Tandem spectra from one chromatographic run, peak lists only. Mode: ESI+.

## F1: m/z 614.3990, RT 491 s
55.9351  30 | 71.9300  8 | 72.9378  16 | 86.0971  7 | 90.9482  13 | 113.9640  8 | 151.9766  6 | 165.9713  8 | 227.0515  13 | 275.0742  14 | 277.0880  11 | 332.1421  11 | 334.1586  100 | 375.1847  30

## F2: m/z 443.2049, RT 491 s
57.9356  1 | 76.9295  1 | 80.0932  1 | 142.9386  22 | 184.0733  1 | 188.0703  1 | 280.9561  1 | 295.2253  1 | 363.2479  4 | 443.2048  100

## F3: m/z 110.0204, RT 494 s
69.0453  3 | 72.9377  3 | 74.9982  4 | 77.9993  14 | 87.0045  100 | 96.0097  12 | 98.0140  9 | 110.0202  10

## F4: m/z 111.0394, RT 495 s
78.9994  4 | 88.0047  100 | 97.0099  55 | 106.0150  4

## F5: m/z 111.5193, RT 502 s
88.0047  100 | 89.0024  52 | 97.0099  58 | 98.0077  25 | 100.0123  8

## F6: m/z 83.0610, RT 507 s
56.0502  41 | 70.8745  22 | 83.0609  100

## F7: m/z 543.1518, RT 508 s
116.9846  7 | 131.0005  15 | 142.9999  6 | 157.0156  6 | 167.8862  7 | 174.9903  23 | 189.0053  14 | 200.8839  17 | 218.8949  15 | 461.0950  27 | 479.1082  100 | 497.1191  6 | 502.1234  43 | 543.1494  6

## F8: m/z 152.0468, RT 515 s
78.9994  8 | 88.0047  88 | 97.0099  36 | 100.0146  7 | 111.0205  100 | 115.9643  31 | 116.9724  4 | 120.0257  4 | 133.9747  13 | 138.9801  8

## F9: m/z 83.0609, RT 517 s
56.0503  92 | 70.8731  11 | 72.5010  3 | 83.0609  100

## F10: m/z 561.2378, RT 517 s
69.9109  23 | 81.8810  3 | 82.0454  3 | 82.0938  3 | 184.0729  3 | 462.0212  3 | 561.2355  100

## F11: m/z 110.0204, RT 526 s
68.0500  3 | 69.0454  14 | 71.9408  3 | 72.9378  5 | 77.9993  16 | 83.0609  3 | 87.0045  100 | 93.0453  4 | 96.0096  13 | 98.0139  13 | 110.0201  12

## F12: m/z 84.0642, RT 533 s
56.0502  100 | 57.0536  16

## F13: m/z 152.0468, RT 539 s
78.9993  7 | 88.0047  83 | 97.0099  34 | 100.0145  7 | 111.0205  100 | 115.9643  28 | 116.9723  5 | 120.0256  4 | 133.9747  13 | 138.9801  7

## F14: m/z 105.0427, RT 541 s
53.0394  12 | 59.0690  11 | 60.0815  13 | 61.0848  27 | 79.0546  10 | 95.0496  14 | 105.0449  100

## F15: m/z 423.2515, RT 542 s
116.9722  53 | 116.9847  51 | 131.0003  44 | 143.0000  41 | 145.0153  24 | 158.9946  23 | 173.0112  25 | 174.9901  90 | 189.0057  65 | 341.1974  51 | 359.2087  100 | 377.2201  38 | 382.2249  62 | 400.2348  32

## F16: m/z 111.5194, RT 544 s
78.9995  8 | 79.9971  6 | 88.0047  100 | 89.0023  66 | 97.0100  59 | 98.0075  30 | 100.0123  7

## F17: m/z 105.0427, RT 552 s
60.0815  35 | 61.0848  57 | 64.0190  67 | 79.0547  23 | 95.0493  22 | 105.0452  100

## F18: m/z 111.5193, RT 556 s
88.0047  100 | 89.0024  65 | 97.0100  53 | 98.0076  32

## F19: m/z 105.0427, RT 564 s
60.0815  25 | 64.0188  64 | 105.0452  100

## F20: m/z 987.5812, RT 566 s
86.0970  4 | 203.1433  4 | 219.1741  19 | 220.1779  7 | 791.4332  28 | 792.4357  100

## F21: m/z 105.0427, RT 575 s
59.0693  12 | 60.0815  24 | 61.0849  64 | 64.0189  66 | 105.0450  100

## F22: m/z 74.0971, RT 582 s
56.0502  12 | 57.0342  1 | 57.0455  1 | 57.0706  3 | 58.0659  1 | 59.0736  1 | 74.0970  100

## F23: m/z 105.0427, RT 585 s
55.0185  10 | 60.0814  21 | 61.0848  25 | 64.0189  100 | 105.0448  66

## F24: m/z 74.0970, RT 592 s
56.0502  12 | 57.0342  1 | 57.0706  2 | 58.0658  1 | 59.0736  1 | 74.0970  100

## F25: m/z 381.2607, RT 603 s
52.9524  1 | 70.9604  3 | 88.0762  2 | 171.0627  23 | 173.0788  5 | 209.8740  1 | 321.6591  1 | 340.3564  25 | 381.2607  100

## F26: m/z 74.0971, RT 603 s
56.0502  12 | 57.0343  1 | 57.0706  3 | 58.0658  1 | 59.0737  1 | 74.0970  100

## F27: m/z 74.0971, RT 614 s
56.0502  14 | 57.0342  1 | 57.0706  2 | 58.0659  1 | 59.0737  1 | 74.0970  100

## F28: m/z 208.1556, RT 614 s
56.0501  37 | 59.0610  37 | 83.0608  32 | 97.0765  47 | 109.0762  38 | 111.0919  37 | 112.0874  46 | 124.0872  48 | 125.0820  37 | 149.0819  37 | 150.1025  56 | 165.1132  32 | 166.1089  70 | 208.1544  100

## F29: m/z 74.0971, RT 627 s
56.0502  16 | 57.0342  1 | 57.0455  1 | 57.0706  2 | 58.0660  2 | 59.0735  1 | 74.0970  100

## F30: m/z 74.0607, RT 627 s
56.0502  22 | 57.0343  2 | 57.0455  1 | 57.0706  2 | 58.0659  2 | 59.0737  2 | 74.0606  100

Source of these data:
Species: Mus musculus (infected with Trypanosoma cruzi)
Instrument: Q Exactive
Sample: method: polar C18, positive mode, Q Exactive; extract: methanol (100%); treatment: benznidazole; health: chronic Chagas disease; material: blood plasma; latitude and longitude as deposited: 35.19 N, 97.44 W
Title: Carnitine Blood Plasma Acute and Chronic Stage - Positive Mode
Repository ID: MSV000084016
